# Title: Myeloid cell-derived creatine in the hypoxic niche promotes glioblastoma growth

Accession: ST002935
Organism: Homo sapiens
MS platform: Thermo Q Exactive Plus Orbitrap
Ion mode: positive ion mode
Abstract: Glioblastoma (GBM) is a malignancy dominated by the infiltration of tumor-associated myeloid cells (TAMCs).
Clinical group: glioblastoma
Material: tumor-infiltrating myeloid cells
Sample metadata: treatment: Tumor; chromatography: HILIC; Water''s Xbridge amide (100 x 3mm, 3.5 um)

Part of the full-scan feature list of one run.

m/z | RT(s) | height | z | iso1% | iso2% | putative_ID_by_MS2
85.3922 | 177 | 5.2e6 | - | - | - |
773.4919 | 177 | 4.2e6 | 1 | 45 | 7 |
85.3907 | 177 | 2.8e6 | - | - | - |
98.3202 | 177 | 2.5e6 | - | - | - |
85.5037 | 177 | 2.3e6 | - | - | - |
398.2411 | 177 | 2.0e6 | 1 | 24 | - |
85.5022 | 177 | 1.1e6 | - | - | - |
83.0603 | 181 | 1.3e7 | - | - | - |
809.5637 | 181 | 1.6e6 | - | - | - |
854.5729 | 181 | 7.5e5 | 2 | 71 | - |
432.2379 | 181 | 6.8e5 | - | - | - |
788.5355 | 181 | 6.8e5 | 2 | 52 | - |
800.3866 | 183 | 7.0e5 | - | - | - |
876.5867 | 183 | 6.6e5 | - | - | - |
404.2065 | 185 | 8.3e7 | 1 | 24 | 4 | C22H30NO6+
445.2332 | 185 | 2.2e7 | 1 | 26 | 4 |
425.1359 | 185 | 1.7e7 | 1 | 25 | 6 |
387.1802 | 185 | 1.6e7 | 1 | 25 | 4 | C22H27O6+
811.3076 | 185 | 2.6e6 | - | - | - |
790.3781 | 185 | 2.3e6 | 1 | 47 | - |
409.1618 | 185 | 2.1e6 | 1 | 24 | - |
267.1227 | 185 | 8.6e5 | - | - | - |
350.2548 | 187 | 1.1e6 | - | - | - |
309.2284 | 187 | 7.2e5 | - | - | - |
351.2390 | 187 | 6.7e5 | - | - | - |
316.2117 | 191 | 6.0e5 | 1 | 21 | - |
316.3209 | 194 | 2.4e6 | 1 | 18 | - | C19H42NO2+
420.2016 | 194 | 6.0e5 | 1 | 21 | - |
83.0603 | 198 | 1.4e7 | - | - | - |
116.0706 | 198 | 1.3e6 | - | - | - |
288.2897 | 200 | 6.0e6 | 1 | 18 | - |
79.9897 | 200 | 3.3e6 | - | - | - |
485.3585 | 200 | 7.2e5 | 1 | 31 | - |
81.0447 | 204 | 5.4e6 | - | - | - |
95.0603 | 204 | 1.6e6 | - | - | - |
105.0423 | 204 | 1.2e6 | - | - | - |
818.6043 | 208 | 7.0e5 | 1 | 53 | - |
794.6039 | 210 | 3.0e6 | 1 | 52 | 20 | PC O-38:5, C46H84NO7P [M+H]+
832.5842 | 210 | 2.6e6 | 1 | 54 | - |
834.5986 | 210 | 1.8e6 | 1 | 42 | - |
830.5687 | 210 | 1.7e6 | 1 | 48 | - |
766.5726 | 210 | 1.4e6 | 1 | 50 | - |
792.5881 | 210 | 1.3e6 | 1 | 50 | - |
836.6123 | 210 | 6.6e5 | 1 | 51 | 28 |
790.5727 | 210 | 6.0e5 | 1 | 48 | - |
808.5830 | 212 | 8.3e6 | 1 | 47 | - |
806.5679 | 212 | 7.4e6 | 1 | 52 | - | PC 38:6, C46H80NO8P [M+H]+
810.5982 | 212 | 4.0e6 | 1 | 47 | 17 |
768.5879 | 212 | 1.7e6 | 1 | 46 | 30 |
804.5522 | 212 | 8.6e5 | 1 | 52 | - |
782.5674 | 214 | 1.5e7 | 1 | 46 | - |
784.5822 | 214 | 9.9e6 | 1 | 44 | - |
786.5979 | 214 | 4.7e6 | 1 | 41 | 15 | PC 36:2, C44H84NO8P [M+H]+
780.5520 | 214 | 2.3e6 | 1 | 51 | - |
820.5238 | 214 | 7.4e5 | 1 | 43 | - |
840.6196 | 214 | 6.3e5 | 1 | 45 | - |
86.9512 | 214 | 5.9e5 | - | - | - |
724.5262 | 214 | 5.5e5 | 1 | 41 | - |
758.5672 | 215 | 1.3e7 | 1 | 46 | - | PC 34:2, C42H80NO8P [M+H]+
760.5822 | 215 | 7.0e6 | 1 | 43 | 11 |
756.5516 | 215 | 2.8e6 | 1 | 48 | - |
754.5363 | 215 | 6.9e5 | 1 | 43 | - |
123.0552 | 215 | 6.7e5 | - | - | - |
796.5232 | 215 | 5.9e5 | 1 | 39 | - |
84.2846 | 215 | 4.9e5 | - | - | - |
732.5525 | 217 | 4.3e6 | 1 | 45 | 20 |
730.5369 | 217 | 1.6e6 | 1 | 46 | - |
239.0791 | 217 | 7.6e5 | - | - | - |
316.3206 | 219 | 1.3e6 | - | - | - |
288.2895 | 221 | 1.4e7 | - | - | - |
286.3103 | 221 | 3.2e6 | - | - | - |
242.2841 | 223 | 3.2e7 | - | - | - | C16H36N+
258.2792 | 223 | 4.8e6 | - | - | - |
298.2739 | 223 | 2.1e6 | 1 | 19 | - |
114.0662 | 223 | 1.9e6 | - | - | - |
256.2998 | 223 | 1.3e6 | - | - | - |
214.2528 | 225 | 7.7e7 | 1 | 16 | 1 |
116.0705 | 225 | 1.4e6 | - | - | - |
105.0423 | 225 | 1.3e6 | - | - | - |
272.2584 | 225 | 5.2e5 | 1 | 16 | - |
589.5048 | 227 | 1.1e6 | 1 | 40 | 10 |
463.4750 | 227 | 7.1e5 | - | - | - |
228.2685 | 228 | 5.0e6 | 1 | 15 | 1 | C15H34N+
79.9897 | 230 | 3.4e6 | - | - | - |
123.0552 | 230 | 6.3e5 | - | - | - |
230.2478 | 232 | 4.0e6 | 1 | 18 | - |
200.2372 | 234 | 3.2e7 | 1 | 14 | - | C13H30N+
426.3577 | 234 | 2.5e6 | 1 | 23 | - |
428.3733 | 234 | 2.2e6 | 1 | 30 | - |
466.3292 | 234 | 2.0e6 | - | - | - |
244.2635 | 234 | 1.8e6 | - | - | - |
192.1594 | 234 | 9.6e5 | - | - | - |
575.4889 | 234 | 6.8e5 | - | - | - |
496.3397 | 236 | 1.1e7 | 1 | 27 | - | LPC 16:0, C24H50NO7P [M+H]+
81.0447 | 236 | 5.6e6 | - | - | - |
165.0508 | 236 | 2.6e6 | - | - | - |
497.2358 | 236 | 2.6e6 | 1 | 21 | - |
453.2094 | 236 | 2.2e6 | 1 | 24 | 9 |
541.2622 | 236 | 2.1e6 | 1 | 26 | 12 |
476.3064 | 236 | 1.9e6 | 1 | 20 | - |
482.3241 | 236 | 1.6e6 | 1 | 24 | - |
432.2800 | 236 | 1.6e6 | 1 | 25 | - |
564.3584 | 236 | 1.3e6 | - | - | - |
534.2959 | 236 | 6.5e5 | - | - | - |
669.3087 | 236 | 6.5e5 | 1 | 26 | - |
480.3082 | 236 | 6.3e5 | 1 | 23 | - |
625.2820 | 236 | 6.2e5 | 1 | 31 | - |
502.2928 | 236 | 5.8e5 | - | - | - |
518.3222 | 236 | 5.0e5 | - | - | - |
648.3793 | 236 | 4.7e5 | 1 | 32 | - |
529.4000 | 238 | 5.0e6 | 1 | 35 | - | Rocuronium, C32H53N2O4 [M]+
409.1832 | 238 | 2.0e6 | 1 | 18 | - |
365.1569 | 238 | 1.7e6 | 1 | 12 | 5 |
388.2538 | 238 | 1.2e6 | - | - | - |
118.0862 | 238 | 7.7e5 | - | - | - | C5H12NO2+
581.2562 | 238 | 6.2e5 | 1 | 21 | - |
105.0423 | 240 | 1.4e6 | - | - | - |
344.2276 | 240 | 9.8e5 | 1 | 12 | - |
114.0662 | 242 | 1.9e6 | - | - | - |
116.0706 | 242 | 1.5e6 | - | - | - |
64.0159 | 242 | 1.5e6 | - | - | - |
321.1308 | 242 | 1.2e6 | 1 | 14 | 7 |
300.2015 | 242 | 8.3e5 | 1 | 15 | - |
305.1569 | 242 | 5.4e5 | 1 | 12 | - |
277.1047 | 246 | 3.4e6 | 1 | 11 | 6 |
261.1309 | 246 | 2.1e6 | 1 | 12 | 1 |
256.1755 | 246 | 1.7e6 | 1 | 9 | - |
239.1488 | 246 | 1.0e6 | 1 | 10 | - |
297.2018 | 246 | 7.4e5 | 1 | 14 | - |
83.0604 | 248 | 1.3e7 | - | - | - |
79.9897 | 250 | 3.3e6 | - | - | - |
81.0447 | 251 | 5.7e6 | - | - | - |
233.0785 | 251 | 1.3e6 | 1 | 10 | 9 |
217.1046 | 251 | 1.3e6 | 1 | 9 | - |
195.1226 | 251 | 1.0e6 | 1 | 10 | - |
123.0552 | 251 | 6.5e5 | - | - | - |
212.1491 | 251 | 4.8e5 | 1 | 11 | - |
136.0618 | 255 | 1.0e6 | - | - | - | C5H6N5+
83.0603 | 257 | 1.5e7 | 1 | 5 | - |
114.0661 | 257 | 2.0e6 | - | - | - |
90.0549 | 257 | 2.0e6 | - | - | - |
118.0862 | 259 | 8.6e5 | - | - | - | C5H12NO2+
81.0447 | 261 | 6.2e6 | - | - | - |
79.9897 | 261 | 3.6e6 | - | - | - |
105.0423 | 261 | 1.6e6 | - | - | - |
123.0552 | 261 | 8.1e5 | - | - | - | C6H6N2O [M+H]+
118.0862 | 267 | 8.0e5 | - | - | - | C5H12NO2+
79.9898 | 269 | 3.1e6 | - | - | - |
83.0603 | 276 | 1.5e7 | - | - | - |
114.0662 | 278 | 2.0e6 | - | - | - |
105.0423 | 278 | 1.5e6 | - | - | - |
123.0552 | 278 | 6.0e5 | - | - | - |
123.0552 | 288 | 6.6e5 | - | - | - |
79.9897 | 290 | 3.4e6 | - | - | - |
116.0706 | 290 | 1.2e6 | - | - | - |
83.0604 | 294 | 1.4e7 | - | - | - |
95.0603 | 294 | 1.9e6 | - | - | - | C5H7N2+
81.0447 | 296 | 6.3e6 | - | - | - |
90.0549 | 296 | 1.8e6 | - | - | - |
105.0423 | 296 | 1.6e6 | - | - | - |
123.0552 | 297 | 5.7e5 | - | - | - | C6H7N2O+
83.0603 | 301 | 1.5e7 | 1 | 5 | - |
116.0705 | 301 | 1.2e6 | - | - | - |
81.0447 | 303 | 6.2e6 | - | - | - |
79.9897 | 309 | 3.2e6 | - | - | - |
64.0159 | 311 | 1.5e6 | - | - | - |
83.0603 | 317 | 1.4e7 | 1 | 5 | - |
114.0662 | 317 | 1.9e6 | - | - | - |
95.0603 | 317 | 1.7e6 | - | - | - |
79.9897 | 319 | 3.4e6 | - | - | - |
165.0508 | 322 | 1.7e6 | - | - | - |
496.3398 | 324 | 5.8e5 | 1 | 23 | - | LPC 16:0, C24H50NO7P [M+H]+
84.0637 | 326 | 6.5e5 | - | - | - |
83.0603 | 332 | 1.4e7 | 1 | 4 | - |
118.0862 | 332 | 7.8e5 | - | - | - | C5H12NO2+
90.0549 | 334 | 1.9e6 | - | - | - |
83.0603 | 336 | 1.3e7 | 1 | 5 | - |
116.0706 | 336 | 1.4e6 | - | - | - |
105.0423 | 338 | 1.7e6 | - | - | - |
526.3141 | 344 | 1.1e6 | 1 | 25 | 6 |
118.0862 | 346 | 7.8e5 | - | - | - |
64.0160 | 348 | 1.8e6 | - | - | - |
191.1541 | 348 | 4.7e5 | 1 | 14 | - |
375.2613 | 350 | 1.6e7 | 2 | 43 | - |
749.5135 | 350 | 1.2e7 | 1 | 44 | 12 |
79.9897 | 350 | 3.4e6 | - | - | - |
83.2786 | 350 | 5.1e5 | - | - | - |
83.0604 | 352 | 1.2e7 | - | - | - |
105.0423 | 354 | 1.8e6 | - | - | - |
171.1491 | 354 | 9.4e5 | 1 | 12 | - |
114.0662 | 355 | 1.7e6 | - | - | - |
202.1801 | 357 | 4.7e6 | 1 | 12 | 1 |
90.0549 | 357 | 2.3e6 | - | - | - |
64.0159 | 357 | 2.0e6 | - | - | - |
118.0862 | 357 | 8.6e5 | - | - | - |
79.9897 | 359 | 3.8e6 | - | - | - |
116.0706 | 359 | 1.8e6 | - | - | - | C5H10NO2+
95.0603 | 359 | 1.4e6 | - | - | - |
90.0549 | 363 | 2.0e6 | - | - | - |
81.0447 | 365 | 4.8e6 | - | - | - |
114.0662 | 367 | 1.7e6 | - | - | - |
296.2143 | 369 | 1.7e7 | 2 | 31 | - |
591.4211 | 369 | 1.6e7 | 1 | 32 | 7 |
165.0508 | 369 | 2.9e6 | - | - | - |
65.7126 | 369 | 6.8e5 | - | - | - |
629.3762 | 369 | 4.7e5 | 1 | 34 | - |
735.4991 | 371 | 4.9e5 | 1 | 35 | 13 |
64.0159 | 373 | 2.2e6 | - | - | - |
105.0424 | 377 | 2.2e6 | - | - | - |
95.0603 | 377 | 1.3e6 | - | - | - |
83.0603 | 379 | 1.3e7 | - | - | - |
81.0447 | 379 | 4.7e6 | - | - | - |
79.9897 | 379 | 4.0e6 | - | - | - |
132.1019 | 379 | 2.9e6 | - | - | - |
136.9402 | 379 | 1.4e6 | - | - | - |
136.0618 | 379 | 1.0e6 | - | - | - | C5H6N5+
120.9662 | 379 | 9.2e5 | - | - | - |
90.0549 | 381 | 2.4e6 | - | - | - |
118.0862 | 381 | 1.0e6 | - | - | - |
123.0552 | 387 | 6.3e5 | - | - | - |
172.1192 | 389 | 6.9e5 | 1 | 5 | - |
188.1757 | 391 | 6.8e6 | 1 | 9 | - |
165.0509 | 391 | 3.4e6 | 1 | 4 | 13 |
114.0662 | 391 | 2.0e6 | - | - | - |
136.0618 | 391 | 1.0e6 | - | - | - | C5H6N5+
146.1651 | 391 | 8.9e5 | 1 | 8 | - | spermidine, C7H19N3 [M+H]+
105.0423 | 393 | 2.5e6 | 1 | 5 | - |
64.0159 | 393 | 2.4e6 | 1 | 3 | - |
146.1175 | 393 | 1.2e6 | - | - | - | C7H16NO2+
225.0719 | 393 | 1.0e6 | - | - | - |
241.0495 | 393 | 7.7e5 | - | - | - |
153.0901 | 395 | 1.6e6 | 1 | 4 | 29 |
117.1134 | 395 | 9.6e5 | - | - | - |
83.0604 | 397 | 1.0e7 | - | - | - |
122.0811 | 397 | 5.5e5 | 1 | 6 | 3 |
123.0552 | 397 | 5.3e5 | - | - | - |
116.0706 | 399 | 2.2e6 | - | - | - | C5H10NO2+
74.0600 | 399 | 5.8e5 | 1 | 3 | - |
158.1538 | 409 | 8.3e5 | 1 | 11 | - |
81.0447 | 415 | 3.5e6 | - | - | - |
713.0655 | 425 | 8.2e6 | 1 | 10 | 81 |
711.0685 | 425 | 7.1e6 | 1 | 9 | - |
717.0596 | 425 | 3.9e6 | 1 | 7 | 41 |
709.0716 | 425 | 3.6e6 | 1 | 9 | - |
90.0549 | 425 | 2.4e6 | - | - | - |
707.0746 | 425 | 8.6e5 | 1 | 7 | - |
721.0538 | 425 | 5.3e5 | 1 | 6 | 23 |
147.0763 | 427 | 1.1e6 | 1 | 5 | 2 |
130.0499 | 427 | 1.1e6 | 1 | 4 | - |
144.0655 | 427 | 5.6e5 | 1 | 6 | - |
90.0549 | 431 | 3.7e6 | - | - | - |
120.0655 | 431 | 5.2e5 | 1 | 5 | - | C4H10NO3+
232.1543 | 433 | 4.3e6 | 1 | 12 | - | C11H22NO4+
79.9897 | 433 | 2.3e6 | - | - | - |
64.0159 | 433 | 1.9e6 | - | - | - |
81.0447 | 437 | 3.4e6 | - | - | - |
116.0706 | 437 | 3.1e6 | - | - | - | C5H10NO2+
136.0618 | 437 | 1.2e6 | - | - | - | C5H6N5+
95.0603 | 437 | 9.3e5 | - | - | - |
205.0971 | 437 | 4.9e5 | 1 | 11 | - | C11H13N2O2+
166.0862 | 439 | 1.4e6 | 1 | 9 | - | C9H12NO2+
83.0603 | 441 | 9.4e6 | - | - | - |
105.0423 | 441 | 2.1e6 | - | - | - |
165.0508 | 443 | 3.6e6 | - | - | - |
136.9402 | 443 | 4.9e5 | - | - | - |
132.1019 | 447 | 6.2e6 | 1 | 7 | - |
153.0901 | 449 | 4.5e6 | 1 | 4 | 36 |
117.1134 | 449 | 2.9e6 | 1 | 4 | - | C4H13N4+
81.0447 | 453 | 3.6e6 | - | - | - |
116.0706 | 453 | 3.4e6 | - | - | - |
118.0862 | 453 | 1.2e6 | - | - | - |
74.0600 | 453 | 6.8e5 | - | - | - |
104.1069 | 457 | 3.5e6 | - | - | - |
118.0862 | 459 | 1.1e6 | - | - | - |
90.0913 | 459 | 6.0e5 | - | - | - |
116.0706 | 461 | 3.1e6 | - | - | - |
114.0662 | 463 | 1.7e6 | - | - | - |
123.0552 | 465 | 6.0e5 | - | - | - | C6H7N2O+
104.1069 | 469 | 1.7e7 | 1 | 0 | - |
83.0603 | 469 | 1.0e7 | 1 | 5 | - |
146.1651 | 469 | 1.8e6 | - | - | - | spermidine, C7H19N3 [M+H]+
434.3123 | 469 | 1.8e6 | 1 | 23 | 3 |
218.1386 | 469 | 1.4e6 | 1 | 9 | - |
105.1103 | 469 | 9.3e5 | 1 | 5 | - |
79.9897 | 471 | 4.9e6 | - | - | - |
81.0447 | 471 | 3.6e6 | - | - | - |
116.0706 | 471 | 3.4e6 | - | - | - |
90.0549 | 471 | 3.4e6 | - | - | - |
64.0159 | 471 | 3.2e6 | 1 | 2 | - |
105.0423 | 471 | 3.0e6 | 1 | 4 | - |
114.0662 | 471 | 1.9e6 | - | - | - |
95.0603 | 471 | 9.0e5 | - | - | - |
165.0508 | 473 | 6.0e6 | 1 | 4 | - |
181.0283 | 473 | 3.3e6 | - | - | - |
206.0774 | 473 | 2.7e6 | 1 | 10 | 2 |
241.0495 | 473 | 1.7e6 | 1 | 8 | - |
136.9402 | 473 | 1.5e6 | - | - | - |
222.0549 | 473 | 1.4e6 | 1 | 10 | - |
120.9662 | 473 | 8.9e5 | - | - | - |
200.0229 | 473 | 8.0e5 | 1 | 8 | - |
206.0274 | 473 | 5.7e5 | 1 | 16 | - |
150.0582 | 477 | 8.3e5 | 1 | 5 | 5 | Methionine, C5H11NO2S [M+H]+
188.1756 | 479 | 1.4e7 | 1 | 9 | - |
146.1651 | 479 | 2.5e6 | 1 | 8 | - | spermidine, C7H19N3 [M+H]+
414.2148 | 479 | 6.3e5 | - | - | - |
89.1073 | 479 | 5.5e5 | 1 | 6 | - |
118.0862 | 485 | 2.7e7 | 1 | 5 | - |
393.2857 | 485 | 1.9e6 | 1 | 24 | - |
156.0420 | 485 | 1.0e6 | 1 | 6 | 7 |
194.1175 | 485 | 9.7e5 | - | - | - |
140.0681 | 485 | 5.8e5 | - | - | - |
144.1018 | 487 | 7.0e5 | 1 | 8 | - |
83.0603 | 491 | 9.0e6 | - | - | - |
176.1393 | 491 | 4.4e6 | 1 | 7 | - |
81.0447 | 491 | 3.7e6 | - | - | - |
83.0603 | 493 | 1.0e7 | - | - | - |
116.0705 | 493 | 3.1e6 | - | - | - |
153.0900 | 495 | 1.1e6 | 1 | 4 | 35 |
225.0719 | 497 | 2.4e6 | 1 | 10 | - |
105.1103 | 497 | 1.0e6 | - | - | - |
434.3122 | 499 | 1.8e6 | 1 | 24 | 4 |
183.0614 | 499 | 7.3e5 | 1 | 11 | - |
182.0811 | 499 | 6.4e5 | 1 | 6 | - |
81.0447 | 503 | 3.6e6 | - | - | - |
90.0549 | 503 | 3.0e6 | - | - | - |
114.0662 | 503 | 1.9e6 | - | - | - |
95.0603 | 503 | 9.3e5 | - | - | - |
184.0454 | 505 | 8.5e5 | 1 | 13 | - |
166.0516 | 506 | 5.4e5 | - | - | - |
204.1230 | 508 | 5.5e7 | 1 | 10 | 1 | C9H18NO4+
90.0913 | 508 | 1.9e6 | 1 | 4 | - |
143.0483 | 508 | 8.3e5 | - | - | - |
226.1049 | 508 | 6.0e5 | 1 | 11 | - |
242.0788 | 508 | 6.0e5 | 1 | 22 | - |
105.0423 | 510 | 2.3e6 | - | - | - |
114.0662 | 510 | 1.9e6 | - | - | - |
136.0618 | 510 | 1.2e6 | - | - | - | C5H6N5+
123.0552 | 510 | 7.5e5 | - | - | - | C6H7N2O+
126.0219 | 512 | 2.4e7 | 1 | 2 | 4 |
167.0484 | 512 | 3.3e6 | 1 | 5 | 5 |
163.9777 | 512 | 1.7e6 | - | - | - |
148.0038 | 512 | 1.0e6 | - | - | - |
185.9597 | 512 | 7.6e5 | - | - | - |
251.0365 | 512 | 7.4e5 | - | - | - |
287.2440 | 512 | 5.4e5 | - | - | - |
201.9336 | 512 | 5.2e5 | - | - | - |
83.0603 | 514 | 1.0e7 | - | - | - |
79.9897 | 514 | 4.5e6 | - | - | - |
116.0706 | 514 | 4.1e6 | - | - | - | C5H10NO2+
245.2335 | 514 | 3.0e6 | 1 | 14 | - |
143.0485 | 514 | 2.5e6 | - | - | - |
188.1756 | 516 | 1.3e7 | 1 | 9 | 1 |
239.1059 | 516 | 5.5e6 | 1 | 7 | 4 |
146.1651 | 516 | 2.1e6 | - | - | - | spermidine, C7H19N3 [M+H]+
277.0618 | 516 | 8.0e5 | - | - | - |
171.1491 | 516 | 5.7e5 | - | - | - |
248.1492 | 520 | 1.5e6 | 1 | 11 | - |
116.0705 | 522 | 6.4e6 | 1 | 5 | 1 | C5H10NO2+
194.1175 | 524 | 8.6e5 | - | - | - |
64.0159 | 526 | 2.5e6 | - | - | - |
81.0448 | 532 | 3.1e6 | - | - | - |
114.0662 | 532 | 1.7e6 | - | - | - |
90.0549 | 536 | 2.7e6 | - | - | - |
95.0603 | 536 | 8.8e5 | - | - | - |
106.0862 | 540 | 1.8e6 | 1 | 7 | - |
230.0957 | 542 | 1.5e6 | 1 | 9 | 4 |
123.0552 | 550 | 7.5e5 | - | - | - |
95.0603 | 552 | 8.2e5 | - | - | - |
247.0578 | 554 | 5.2e5 | - | - | - |
79.9897 | 562 | 3.5e6 | - | - | - |
83.0603 | 564 | 8.7e6 | - | - | - |
110.0270 | 570 | 8.9e5 | - | - | - |
116.0706 | 574 | 2.5e6 | - | - | - | C5H10NO2+
146.1651 | 574 | 1.5e6 | - | - | - | spermidine, C7H19N3 [M+H]+
90.0549 | 576 | 3.9e6 | 1 | 4 | - |
138.9193 | 576 | 8.5e5 | - | - | - |
132.0767 | 578 | 5.0e6 | 1 | 6 | - |
81.0447 | 578 | 3.2e6 | - | - | - |
114.0662 | 578 | 1.8e6 | - | - | - |
138.9381 | 580 | 1.7e7 | - | - | - |
83.0603 | 580 | 1.0e7 | - | - | - |
170.0325 | 580 | 3.5e6 | - | - | - |
116.0705 | 580 | 2.8e6 | - | - | - | C5H10NO2+
137.9434 | 580 | 1.6e6 | - | - | - |
207.9884 | 580 | 1.3e6 | - | - | - |
132.1019 | 582 | 3.7e6 | - | - | - | C6H14NO2+
325.0728 | 582 | 1.0e6 | - | - | - |
79.9896 | 584 | 4.5e7 | 1 | 2 | 11 |
316.9199 | 584 | 2.4e6 | 1 | 7 | 22 |
136.9456 | 584 | 8.4e5 | 1 | 10 | 64 |
376.9284 | 584 | 7.9e5 | 1 | 22 | 46 |
136.9341 | 584 | 7.6e5 | - | - | - |
140.9362 | 584 | 6.3e5 | - | - | - |
336.8525 | 584 | 5.7e5 | - | - | - |
114.8926 | 584 | 5.2e5 | - | - | - |
136.9401 | 586 | 1.3e8 | 1 | 2 | 15 |
234.9170 | 586 | 5.1e7 | 1 | 4 | 22 |
176.8752 | 586 | 2.1e7 | 1 | 2 | 21 |
332.8938 | 586 | 1.9e7 | 1 | 7 | 27 |
94.9295 | 586 | 8.4e6 | - | - | - |
